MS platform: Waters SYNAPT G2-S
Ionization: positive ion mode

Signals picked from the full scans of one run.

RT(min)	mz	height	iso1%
13.57	493.385	8.9e2	-
13.57	217.119	8.1e2	-
13.57	787.578	6.9e2	-
13.57	759.605	6.6e2	-
13.57	231.133	5.7e2	-
13.57	937.674	5.5e2	-
13.57	140.082	5.5e2	-
13.57	969.687	5.2e2	-
13.57	883.595	4.9e2	-
13.61	550.625	5.0e3	44
13.61	785.565	1.5e3	-
13.61	708.557	1.0e3	-
13.61	979.666	8.9e2	-
13.61	125.107	8.5e2	-
13.61	429.237	8.0e2	-
13.61	967.680	7.5e2	-
13.61	897.667	7.4e2	-
13.61	189.113	6.9e2	-
13.61	636.552	6.1e2	-
13.61	780.629	5.8e2	-
13.66	270.278	2.1e3	-
13.66	603.529	1.7e3	-
13.66	619.525	1.5e3	-
13.66	337.272	1.3e3	-
13.66	202.108	8.9e2	-
13.66	895.657	8.4e2	-
13.66	393.296	8.1e2	-
13.66	983.687	6.6e2	-
13.66	747.542	6.1e2	-
13.66	872.612	5.3e2	-
13.70	148.086	9.0e2	-
13.70	589.515	7.0e2	-
13.70	757.546	6.4e2	-
13.70	733.533	6.3e2	-
13.70	642.527	5.6e2	-
13.70	771.547	5.2e2	-
13.73	109.076	1.4e3	-
13.73	521.381	1.4e3	-
13.73	280.095	1.3e3	-
13.73	666.635	1.0e3	-
13.73	503.370	6.2e2	-
13.73	775.540	6.0e2	-
13.73	98.071	5.8e2	-
13.73	768.590	5.4e2	-
13.73	133.063	5.3e2	-
13.77	126.102	1.9e3	-
13.77	165.113	1.9e3	-
13.77	134.071	1.0e3	-
13.77	161.082	1.0e3	-
13.77	167.129	9.7e2	-
13.77	759.572	8.4e2	-
13.77	915.665	8.3e2	-
13.77	162.102	7.8e2	-
13.77	181.144	7.3e2	-
13.77	620.529	7.3e2	-
13.77	837.617	7.1e2	-
13.77	743.525	6.0e2	-
13.77	696.646	5.8e2	-
13.77	327.076	5.0e2	-
13.80	150.102	2.0e3	-
13.80	719.542	1.6e3	-
13.80	338.340	1.3e3	-
13.80	720.527	9.2e2	-
13.80	549.411	6.4e2	-
13.80	970.716	6.2e2	-
13.83	112.087	3.1e3	-
13.83	110.071	2.8e3	-
13.83	138.102	1.9e3	-
13.83	178.108	1.5e3	-
13.83	175.097	1.3e3	-
13.83	965.676	1.2e3	-
13.83	180.124	1.1e3	-
13.83	645.541	9.7e2	48
13.83	940.686	8.7e2	-
13.83	385.340	8.7e2	-
13.83	753.592	8.1e2	-
13.83	164.118	7.9e2	-
13.83	444.381	7.8e2	-
13.83	206.139	7.6e2	-
13.83	981.671	7.3e2	-
13.83	695.560	7.1e2	-
13.83	604.535	6.7e2	-
13.83	709.575	6.3e2	-
13.83	275.199	6.1e2	-
13.83	746.540	6.0e2	-
13.83	759.515	6.0e2	-
13.83	505.385	5.7e2	-
13.83	767.573	4.8e2	-
13.89	383.329	9.0e3	26
13.89	369.350	4.2e3	-
13.89	575.500	3.9e3	-
13.89	153.113	3.2e3	-
13.89	124.087	2.8e3	-
13.89	551.499	1.7e3	35
13.89	176.093	1.2e3	-
13.89	722.584	9.1e2	-
13.89	795.550	7.7e2	-
13.89	833.576	7.6e2	-
13.89	97.076	7.6e2	-
13.89	1023.697	6.6e2	-
